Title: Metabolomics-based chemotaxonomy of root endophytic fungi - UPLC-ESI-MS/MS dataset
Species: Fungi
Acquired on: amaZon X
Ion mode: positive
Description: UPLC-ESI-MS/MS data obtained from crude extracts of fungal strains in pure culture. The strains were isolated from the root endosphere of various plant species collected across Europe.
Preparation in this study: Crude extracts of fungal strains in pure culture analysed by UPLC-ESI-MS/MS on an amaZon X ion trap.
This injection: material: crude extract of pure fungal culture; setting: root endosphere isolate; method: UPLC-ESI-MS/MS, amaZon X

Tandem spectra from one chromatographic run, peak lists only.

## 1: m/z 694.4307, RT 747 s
No.  m/z  Relative intensity
1  664.382  100
2  382.151  93
3  676.328  91
4  470.161  55
5  335.238  52
6  665.373  48
7  677.319  42
8  674.440  40
9  551.472  40
10  383.159  34
11  446.230  30
12  488.176  23
13  675.358  23
14  692.374  22
15  646.325  18
16  472.174  18
17  663.371  17
18  520.230  16
19  444.178  16
20  632.435  16
21  552.534  16
22  471.180  16

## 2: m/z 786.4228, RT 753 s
No.  m/z  Relative intensity
1  262.107  100
2  244.122  84
3  523.202  31
4  541.191  29
5  625.267  27
6  784.286  27
7  384.164  26
8  263.113  21
9  645.236  16
10  362.165  15
11  364.180  13
12  643.472  13
13  756.366  13
14  781.444  11
15  781.971  10
16  524.312  10
17  768.502  9
18  525.224  9
19  623.202  7
20  234.122  7
21  626.378  7
22  767.443  5

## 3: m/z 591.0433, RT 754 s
No.  m/z  Relative intensity
1  411.344  100
2  412.345  27
3  429.347  17
4  553.338  7
5  322.169  5
6  557.279  5
7  554.359  4
8  393.100  3
9  430.414  2

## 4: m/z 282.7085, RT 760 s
No.  m/z  Relative intensity
1  247.241  100
2  265.214  78
3  135.121  20
4  248.254  18
5  149.158  18
6  266.236  12
7  121.098  12
8  163.127  12
9  177.147  9
10  109.139  8
11  191.176  8
12  151.127  8
13  165.143  6
14  107.136  5
15  111.125  5
16  263.236  5
17  125.167  5
18  195.165  4
19  212.190  4
20  226.202  4
21  170.143  4
22  139.093  4

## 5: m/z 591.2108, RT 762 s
No.  m/z  Relative intensity
1  411.336  100
2  553.387  53
3  557.267  49
4  571.381  44
5  393.191  28
6  572.409  24
7  322.143  24
8  554.353  23
9  589.371  22
10  412.364  21
11  573.266  17
12  558.211  16
13  429.394  14
14  236.031  13
15  489.346  13
16  386.120  11
17  555.448  10
18  387.137  9
19  293.090  9
20  546.304  8
21  493.290  7
22  561.389  7

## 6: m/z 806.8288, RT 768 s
No.  m/z  Relative intensity
1  645.240  100
2  384.173  93
3  646.248  37
4  545.201  34
5  385.154  18
6  266.069  13
7  546.197  11
8  647.286  5
9  284.098  4
10  402.178  4
11  386.181  3
12  267.109  2
13  563.234  2

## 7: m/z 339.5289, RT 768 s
No.  m/z  Relative intensity
1  321.283  100
2  303.306  31
3  322.286  20
4  269.187  12
5  241.135  8
6  205.189  7
7  185.179  7
8  195.108  7
9  199.125  6
10  213.144  6
11  304.263  6
12  255.254  6
13  223.154  5
14  227.130  5
15  209.093  5
16  191.110  5
17  193.202  5
18  157.107  4
19  237.222  4
20  171.212  4
21  167.133  4
22  163.143  3

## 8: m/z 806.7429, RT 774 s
No.  m/z  Relative intensity
1  645.242  100
2  384.142  85
3  545.201  42
4  646.205  31
5  385.150  16
6  266.092  13
7  546.182  13
8  284.115  5
9  402.164  5
10  647.213  5
11  386.129  3
12  563.211  2
13  244.117  2

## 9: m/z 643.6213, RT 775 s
No.  m/z  Relative intensity
1  361.224  100
2  342.171  93
3  625.373  76
4  339.169  71
5  324.194  65
6  318.222  61
7  343.148  59
8  362.169  41
9  360.181  39
10  597.308  36
11  626.404  34
12  489.332  33
13  332.070  33
14  255.149  33
15  623.365  30
16  475.213  29
17  624.260  29
18  349.184  28
19  607.276  26
20  314.126  25
21  348.247  23
22  360.994  22

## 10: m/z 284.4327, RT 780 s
No.  m/z  Relative intensity
1  102.132  100
2  116.114  54
3  265.177  48
4  214.173  43
5  130.068  30
6  247.174  24
7  172.182  23
8  200.124  23
9  186.161  23
10  228.199  19
11  107.122  15
12  144.119  14
13  111.117  14
14  158.117  14
15  135.142  13
16  128.142  12
17  149.050  11
18  215.182  8
19  131.096  8
20  142.014  7
21  242.100  7
22  242.298  7

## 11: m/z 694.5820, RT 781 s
No.  m/z  Relative intensity
1  382.186  100
2  472.222  65
3  335.209  52
4  676.380  50
5  551.481  48
6  664.320  37
7  674.320  36
8  504.265  31
9  632.361  30
10  689.469  26
11  634.421  25
12  552.479  25
13  675.325  24
14  383.126  23
15  677.368  21
16  490.250  21
17  464.248  20
18  665.346  19
19  662.357  19
20  319.220  16
21  337.178  16
22  633.414  15

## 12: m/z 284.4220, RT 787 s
No.  m/z  Relative intensity
1  265.146  100
2  247.186  82
3  102.114  32
4  116.145  23
5  163.105  20
6  248.283  16
7  149.129  16
8  228.261  14
9  191.067  14
10  121.059  13
11  111.058  12
12  266.276  10
13  107.031  10
14  125.163  10
15  109.149  9
16  212.256  9
17  214.149  8
18  186.167  8
19  177.076  7
20  165.133  7
21  264.817  7
22  200.148  7
